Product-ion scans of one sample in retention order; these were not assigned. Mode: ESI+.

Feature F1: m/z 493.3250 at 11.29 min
157.099 4
211.096 100
212.095 6
212.105 4
473.737 5

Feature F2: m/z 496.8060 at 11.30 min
100.114 13
116.994 35
123.118 14
154.105 15
211.149 18
213.239 17
216.200 14
223.161 18
223.185 18
224.015 30
233.101 19
290.197 15
291.310 25
296.168 100
297.171 34
303.208 54
314.172 34
378.211 34
384.151 19
394.242 14
410.261 18
419.323 18
420.401 15
421.666 14
455.267 16
456.191 18
457.332 16
479.346 22

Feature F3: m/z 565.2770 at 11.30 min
82.987 5
89.059 5
149.136 9
211.107 25
211.117 100
212.115 26
212.132 15
225.092 7
227.107 41
251.106 10
252.107 9
253.128 16
254.133 6
272.147 6
279.141 6
283.175 5
295.177 12
296.176 18
317.176 5
329.738 7
343.269 5
393.294 5
441.808 8
442.812 10
507.324 6
524.437 9
525.325 11
548.314 7

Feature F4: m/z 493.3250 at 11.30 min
166.106 4
211.095 100
445.325 3

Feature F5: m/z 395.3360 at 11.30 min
95.082 25
95.098 19
96.923 19
125.094 27
125.135 32
132.070 24
135.116 32
142.158 39
151.113 25
153.091 25
161.133 51
180.178 30
186.158 25
187.142 60
189.160 40
193.204 21
198.091 28
210.191 98
240.236 19
269.127 43
309.311 29
335.351 20
336.328 43
342.124 30
353.352 100
354.036 21
354.368 27
355.679 20

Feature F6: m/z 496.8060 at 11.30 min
83.088 40
89.067 56
173.135 38
219.116 52
225.124 30
226.075 29
279.169 67
280.141 34
285.186 30
288.927 33
298.190 38
314.171 30
326.181 37
346.690 29
352.313 36
354.200 30
391.325 29
392.300 59
416.003 68
423.259 29
455.296 53
455.320 100
456.259 32
456.326 62
456.480 49
457.336 95
475.296 78
489.164 33

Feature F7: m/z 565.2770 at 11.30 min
186.116 8
211.108 57
211.117 100
227.107 75
227.120 17
228.113 22
238.138 9
251.105 24
252.107 11
252.120 11
253.119 10
255.162 10
270.119 13
281.181 8
295.174 30
296.172 10
309.338 9
329.186 7
427.413 9
441.805 13
443.807 8
460.234 6
460.264 7
487.328 19
497.298 8
525.320 7
525.368 6
548.314 11

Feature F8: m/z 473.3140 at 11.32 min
59.050 38
93.072 27
107.965 27
113.066 36
125.130 26
166.084 30
177.159 27
189.133 29
203.144 45
214.089 27
247.173 34
272.162 26
295.183 32
304.167 88
305.154 100
307.074 27
319.163 27
347.268 36
374.973 41
377.328 27
385.202 26
399.194 30
405.188 38
413.303 34
414.153 44
432.280 45
433.280 51
455.332 33

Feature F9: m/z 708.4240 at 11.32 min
82.947 26
173.160 47
177.114 41
296.171 19
314.757 20
328.186 21
334.182 22
386.080 22
404.260 27
414.205 22
438.896 22
445.011 21
446.148 100
485.341 23
503.284 22
593.411 24
618.235 26
620.341 21
664.242 23
668.292 21
672.332 32
679.943 36
679.961 20
680.435 41
685.014 31
691.494 21
699.924 22
708.413 52

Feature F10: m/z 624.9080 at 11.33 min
131.089 33
193.125 100
194.130 27
228.166 26
233.177 25
279.194 26
293.157 25
295.159 29
295.172 73
296.170 38
305.192 37
314.197 25
347.073 31
351.153 42
355.392 31
374.003 25
383.327 25
415.125 58
425.235 56
443.270 31
503.151 52
561.329 48
562.849 36
585.375 87
591.893 94
595.337 40
596.344 51
597.708 30

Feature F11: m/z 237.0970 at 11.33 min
93.074 4
95.084 4
121.093 7
135.039 4
151.053 4
152.073 8
166.067 4
166.080 12
169.093 5
176.062 5
177.063 4
192.062 5
192.104 10
194.072 27
194.106 4
206.102 7
207.081 100
208.080 5
208.088 21
209.087 6
209.099 4
209.120 4
209.134 8
219.123 4
221.098 75
222.100 50
223.042 4
223.127 5

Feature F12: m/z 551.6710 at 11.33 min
173.041 31
193.135 37
227.069 31
243.104 46
251.964 36
289.224 61
291.197 58
295.189 31
315.214 36
353.181 51
371.175 37
385.172 63
396.956 61
406.301 55
407.272 49
407.327 36
417.174 100
425.294 34
431.297 84
433.270 39
438.258 36
496.251 79
503.304 54
507.220 34
508.424 46
508.447 64
519.332 57
520.074 43

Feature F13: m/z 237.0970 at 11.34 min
71.055 5
165.072 6
178.073 8
179.168 4
181.109 3
192.095 4
193.095 3
193.107 11
194.070 11
207.081 100
207.119 9
208.081 11
208.101 6
219.082 3
219.117 7
221.087 8
221.099 21
221.111 4
222.102 80
222.111 21
222.139 3
223.129 5
235.111 8
235.123 8

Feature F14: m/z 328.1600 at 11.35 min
108.081 8
118.079 14
130.168 10
143.084 14
147.087 16
171.085 9
171.118 12
175.071 18
189.091 9
210.093 14
211.115 19
211.124 11
212.127 20
225.109 10
236.152 15
239.140 10
252.146 11
252.155 13
253.156 9
263.127 12
265.158 18
267.164 19
277.147 64
278.151 35
295.155 23
296.167 31
311.184 100
312.190 14

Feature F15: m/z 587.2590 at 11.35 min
59.049 4
175.133 7
211.113 33
233.173 4
295.169 100
296.165 5
296.175 8
296.188 8
495.905 3

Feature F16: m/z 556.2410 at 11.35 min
211.166 3
263.104 5
263.114 4
483.182 5
483.201 11
528.229 100
529.233 25

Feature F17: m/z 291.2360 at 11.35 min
67.054 61
67.060 32
77.039 39
79.058 46
81.036 30
81.070 91
83.087 83
91.053 46
93.071 48
95.083 100
109.106 71
120.083 38
121.103 93
147.046 28
147.116 28
147.126 32
180.082 28
193.096 45
194.097 46
208.115 28
209.138 46
221.117 55
222.122 35
234.129 38
235.141 28
235.150 27
248.163 30
252.059 29

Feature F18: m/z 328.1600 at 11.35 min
175.073 7
184.119 6
197.096 11
198.104 6
210.091 9
210.105 9
211.102 5
211.111 7
222.130 6
226.126 11
234.159 6
248.140 7
250.129 9
251.122 5
252.134 10
252.146 7
262.125 17
265.160 9
265.172 8
277.150 34
292.166 6
295.158 10
296.178 8
310.191 6
311.187 100
311.199 28
312.181 7
312.196 12

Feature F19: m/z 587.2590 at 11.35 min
59.052 4
117.093 6
175.142 4
189.014 3
211.113 50
237.126 3
238.108 3
239.153 4
239.173 3
295.170 100
296.172 20
313.213 3
360.696 4
389.239 3
447.288 4
447.301 4
451.727 4
472.207 3
489.222 6
503.307 6
524.181 4

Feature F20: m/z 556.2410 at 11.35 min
175.136 4
263.107 13
264.113 3
277.121 3
483.176 5
483.197 10
528.231 100
529.232 24
529.251 8

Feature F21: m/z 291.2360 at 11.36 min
67.055 41
82.066 15
93.068 31
93.080 65
95.083 43
95.088 100
96.087 17
103.058 30
119.088 19
134.122 30
135.123 19
145.107 34
147.123 26
150.095 18
152.057 21
165.074 16
175.019 19
199.116 41
203.184 27
217.197 15
221.120 80
234.123 19
245.117 17
262.149 19
263.134 17
277.092 23
277.110 42
291.234 22

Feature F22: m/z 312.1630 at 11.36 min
69.072 27
81.074 28
117.069 36
123.118 41
158.101 32
171.087 63
175.073 42
189.086 44
189.096 64
193.101 28
197.097 47
198.128 33
199.112 31
211.076 29
211.111 91
225.092 39
227.104 58
243.089 30
252.143 57
265.149 35
265.196 44
266.161 29
280.171 85
281.178 74
285.186 41
294.224 56
295.190 100
295.205 39

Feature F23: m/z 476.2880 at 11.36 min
133.988 4
185.084 4
198.109 3
207.124 4
211.109 14
211.120 25
217.104 4
222.103 3
222.187 10
223.106 8
225.026 3
225.141 7
277.118 100
278.117 8
278.132 3
278.164 11
357.246 5
359.174 4
392.256 12
392.305 4

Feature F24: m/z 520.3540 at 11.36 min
123.943 38
124.040 28
130.037 30
189.079 27
207.970 35
211.093 39
245.179 30
259.012 38
259.202 49
265.107 36
283.214 36
284.207 34
289.253 68
299.001 34
310.283 38
321.113 49
338.234 28
343.313 41
353.996 32
357.261 39
363.258 100
397.124 28
418.290 28
438.155 39
460.200 45
461.143 35
461.960 32
503.393 53

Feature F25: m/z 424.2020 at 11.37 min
162.954 3
254.764 4
281.133 4
294.127 7
296.139 3
296.156 5
363.197 4
378.220 100
379.225 37
383.199 3

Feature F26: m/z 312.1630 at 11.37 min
71.091 22
81.071 31
83.087 27
105.074 20
173.099 20
189.090 89
189.102 22
197.100 35
199.110 32
211.111 64
213.123 24
215.095 22
220.117 21
223.117 48
225.095 33
237.122 31
239.122 33
239.178 25
251.145 54
265.171 40
266.819 21
267.169 43
280.166 21
283.176 32
285.190 31
295.192 100
296.160 24
312.160 27

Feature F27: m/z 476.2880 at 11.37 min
197.092 5
200.197 7
211.114 74
223.110 8
246.916 10
249.103 4
252.143 4
269.193 11
276.237 4
277.117 100
277.133 38
278.125 43
283.314 6
295.074 4
297.176 5
304.094 5
314.145 4
314.304 4
318.296 6
349.220 6
351.222 6
358.229 4
366.123 4
395.189 4
395.207 6
416.303 4
430.128 6
459.306 5

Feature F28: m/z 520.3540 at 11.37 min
65.040 53
100.111 55
145.071 76
195.208 61
211.101 66
231.111 55
240.088 61
255.178 55
255.212 84
267.199 53
271.728 68
277.192 66
278.124 68
287.111 63
318.156 84
323.162 55
350.160 58
367.150 63
374.776 53
397.126 61
430.303 100
453.371 71
473.307 95
479.274 61
480.301 74
484.311 61
506.217 68
510.816 55

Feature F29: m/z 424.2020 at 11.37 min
296.149 4
378.223 100
379.208 4
379.230 20

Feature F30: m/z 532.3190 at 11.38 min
152.085 57
153.095 41
181.003 55
203.089 64
205.066 41
206.126 36
210.088 43
235.207 46
271.167 36
287.155 43
297.193 43
306.151 36
325.236 45
333.146 100
340.899 86
350.121 43
360.221 41
362.230 38
362.272 38
368.888 80
416.263 55
417.334 36
429.145 36
451.232 39
451.256 66
482.720 63
492.342 55
515.217 54

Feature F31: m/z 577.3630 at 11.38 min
117.092 6
160.094 7
168.061 6
175.139 13
211.072 8
212.107 7
227.112 9
252.151 7
264.177 7
267.180 12
268.886 7
277.049 8
279.167 17
296.172 6
299.097 8
304.137 9
345.160 6
366.167 7
378.175 6
391.199 6
412.159 8
421.005 7
451.279 8
477.012 7
479.246 7
481.225 6
536.374 7
577.365 100

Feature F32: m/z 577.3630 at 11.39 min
133.095 31
135.078 28
175.097 15
211.116 19
212.114 15
267.117 36
290.201 17
295.036 16
319.174 24
331.064 22
342.286 20
363.053 17
392.146 28
407.278 16
411.286 17
423.203 21
424.879 20
431.340 16
461.179 17
483.361 19
513.307 25
517.342 22
547.371 100
548.867 16
560.385 27
563.844 21
565.341 43
568.988 17

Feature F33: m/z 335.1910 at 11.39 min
69.069 100
91.058 43
107.083 68
109.069 33
110.066 33
113.098 38
119.077 40
130.078 33
160.086 43
160.111 47
163.055 33
164.059 34
164.068 33
175.158 33
189.164 33
195.109 48
205.083 37
236.084 45
238.169 35
253.053 43
291.199 35
292.218 62
293.089 42
294.241 38
303.203 40
317.135 50
318.151 42
318.219 43

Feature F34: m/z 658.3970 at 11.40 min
115.073 8
133.090 8
161.126 10
165.106 7
211.112 17
279.173 7
295.170 22
299.168 8
301.174 7
312.867 11
313.172 7
319.169 10
372.725 10
459.269 8
481.313 7
488.130 10
530.088 7
545.374 10
552.848 9
568.333 8
576.218 9
614.355 11
617.304 8
619.352 8
620.837 7
627.379 10
640.275 7
658.404 100

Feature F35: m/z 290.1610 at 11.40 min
81.065 18
93.070 18
94.992 20
95.088 33
118.067 33
145.064 19
161.115 28
164.110 19
177.069 19
191.080 23
194.095 18
204.124 26
208.115 100
219.097 20
221.107 22
221.127 36
233.123 19
242.112 19
244.034 22
246.134 21
247.145 21
248.095 19
260.147 22
260.154 59
261.154 19
263.091 22
273.146 20
275.172 22

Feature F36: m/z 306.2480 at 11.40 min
83.091 42
95.089 35
99.043 35
112.113 31
135.117 30
163.152 56
166.048 43
166.079 39
176.147 36
177.158 32
180.089 35
181.152 42
192.142 42
202.973 56
206.976 33
208.165 29
211.152 62
222.130 31
225.106 50
232.892 29
238.215 53
247.103 58
248.136 33
250.228 100
251.070 43
272.200 51
277.096 29
277.189 36

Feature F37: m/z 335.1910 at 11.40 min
91.044 40
91.061 35
109.104 57
112.041 28
119.082 40
149.042 38
150.042 28
156.080 26
163.062 100
173.136 34
176.145 28
177.079 91
177.143 28
193.128 29
210.157 37
214.214 26
223.117 32
241.061 69
247.151 53
252.155 38
263.184 29
266.118 31
275.192 29
275.280 40
295.198 34
306.207 29
318.246 35
321.177 26

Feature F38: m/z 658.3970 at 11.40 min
89.065 57
133.081 44
166.872 47
196.137 53
231.133 51
242.164 68
246.112 46
267.169 47
278.250 75
279.173 56
295.170 46
313.193 42
337.182 100
343.179 42
363.168 47
385.172 42
443.203 65
500.982 84
504.214 42
536.287 44
539.281 56
541.072 56
594.495 53
596.379 42
613.193 42
618.325 82
641.393 89
642.364 46

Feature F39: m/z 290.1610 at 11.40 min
69.068 22
97.102 21
119.087 15
121.104 16
125.062 16
133.097 18
145.064 19
150.126 18
158.094 19
194.099 30
205.769 16
206.096 16
208.100 100
209.117 35
219.121 22
220.116 39
221.125 16
243.249 19
248.124 18
251.059 26
258.165 16
260.126 19
260.152 18
261.083 16
274.126 27
275.087 16
275.171 17
276.174 37

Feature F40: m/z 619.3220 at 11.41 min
189.170 4
195.042 5
211.115 100
212.111 6
237.125 6
237.149 5
263.159 6
291.206 4
297.190 30
312.206 4
318.124 4
319.181 4
320.182 8
323.149 7
323.162 21
323.173 12
327.194 4
331.206 7
335.178 7
339.160 32
399.740 4
415.818 5
439.274 4
579.228 4
579.323 4
582.860 6
602.308 4
602.423 4

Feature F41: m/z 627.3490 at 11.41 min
89.058 27
131.081 24
133.085 100
133.092 49
133.105 17
177.110 18
295.174 17
297.195 26
301.176 29
327.221 29
331.186 22
347.180 16
415.250 25
415.267 40
427.203 17
464.008 15
511.367 35
559.288 27
563.370 24
565.271 17
583.884 21
587.273 19
597.339 32
597.362 86
597.386 18
598.358 60
611.408 33
627.356 34

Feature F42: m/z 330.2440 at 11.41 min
106.074 72
123.119 41
135.064 100
137.132 40
142.081 39
155.061 57
171.120 57
173.102 76
175.074 55
185.097 40
187.070 48
187.153 52
189.074 45
201.146 45
204.128 40
225.089 57
225.166 55
231.119 44
244.202 57
250.151 68
257.075 52
269.169 44
270.245 52
285.202 93
289.151 88
289.265 61
301.188 65
303.003 45

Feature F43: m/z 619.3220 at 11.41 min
167.122 5
211.115 100
212.124 12
253.153 4
280.201 4
281.188 5
283.842 4
297.187 10
300.167 5
323.154 6
323.167 11
324.168 4
339.143 11
339.159 6
339.179 4
340.172 10
343.172 4
372.441 5
421.274 4
444.874 5
456.933 4
471.260 5
526.271 4
562.790 11
574.348 4
575.174 4
578.278 4
583.419 5

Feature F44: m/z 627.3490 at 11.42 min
89.059 13
89.064 16
133.088 75
169.208 16
177.114 15
177.125 25
249.161 11
281.201 26
283.170 13
284.180 18
295.178 13
298.198 9
310.145 10
313.200 22
327.197 24
336.176 11
346.130 9
361.173 10
374.242 11
415.249 55
415.266 34
430.206 12
534.355 16
565.313 35
597.357 100
597.389 11
598.371 87
622.400 15

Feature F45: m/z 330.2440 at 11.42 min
109.107 40
149.074 100
162.129 36
172.091 33
183.118 42
189.101 58
197.112 42
200.163 33
223.099 34
223.108 36
223.116 32
225.086 69
225.096 67
225.130 34
226.097 78
227.113 52
230.095 59
235.115 63
236.151 41
256.197 33
267.135 33
270.138 36
271.180 38
274.150 37
285.166 40
285.193 41
289.286 33
313.179 33

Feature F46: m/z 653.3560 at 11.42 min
117.100 49
175.142 18
186.127 22
186.141 22
191.030 37
196.133 53
196.143 100
211.129 18
214.142 51
223.153 21
228.157 32
262.192 18
297.190 31
314.189 27
320.808 18
337.183 25
368.157 21
393.711 21
441.308 18
445.285 30
511.814 22
527.330 40
555.820 30
607.322 18
609.299 25
612.314 21
613.373 21
638.418 33

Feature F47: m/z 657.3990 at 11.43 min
117.062 51
125.000 86
146.098 39
177.112 48
214.148 55
228.161 42
234.166 41
282.185 74
299.210 93
300.208 43
315.197 48
327.218 38
327.291 100
345.174 38
346.194 43
367.800 48
434.132 51
520.413 51
531.509 97
538.679 68
554.453 49
570.367 51
584.391 59
611.449 80
615.900 45
617.368 75
623.416 49
641.422 59

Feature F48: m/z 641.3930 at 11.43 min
159.098 11
189.051 9
229.145 8
256.139 8
257.190 12
279.163 11
281.191 7
293.154 7
293.170 17
297.178 10
303.153 7
321.097 8
323.162 8
325.937 9
335.173 8
359.213 10
371.177 12
371.212 13
377.239 7
447.300 8
497.375 9
578.782 8
596.349 17
601.303 7
612.398 9
625.060 9
630.838 7
641.387 100

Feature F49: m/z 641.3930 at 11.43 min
131.079 69
135.080 30
200.134 37
211.128 60
245.157 35
273.192 51
281.193 90
286.176 61
297.187 33
310.310 30
316.192 33
343.215 31
366.179 31
394.999 43
428.884 40
445.303 31
477.867 48
496.824 37
525.256 40
537.321 31
553.279 63
563.912 36
569.879 39
606.308 36
620.403 41
620.868 33
622.391 58
622.644 100

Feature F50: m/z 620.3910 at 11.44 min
115.080 47
163.110 31
250.157 43
251.093 42
280.181 44
289.270 43
293.972 37
295.170 53
297.190 31
336.166 32
339.168 36
341.184 54
355.206 42
384.046 41
433.759 32
435.334 35
479.724 31
524.277 51
551.260 100
552.206 32
554.872 44
556.764 32
579.249 36
585.228 51
585.357 48
585.430 48
592.882 32
609.753 42

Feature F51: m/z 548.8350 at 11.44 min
101.060 29
183.099 34
199.095 28
278.195 91
291.077 32
295.128 31
307.106 32
310.206 27
323.135 29
356.055 26
389.199 28
389.254 29
397.241 27
397.313 28
415.760 30
427.890 28
437.476 29
478.404 30
478.793 29
480.413 34
488.336 41
488.351 100
492.427 33
507.270 38
509.309 42
513.207 28
533.535 29
539.091 27

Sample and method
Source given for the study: cover crops
Preparation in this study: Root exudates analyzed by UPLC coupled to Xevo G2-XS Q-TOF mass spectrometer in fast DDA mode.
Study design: Root exudates of about 19 cover crop species were profiled by untapped LC-MS/MS in data-dependent acquisition mode. Each species has about three replicates, alongside pooled QC and blank samples. The design supports comparing exudate profiles between species.
Material: root exudate
Project: CoverCrop RootExudates LCMS/MS DDA
MassIVE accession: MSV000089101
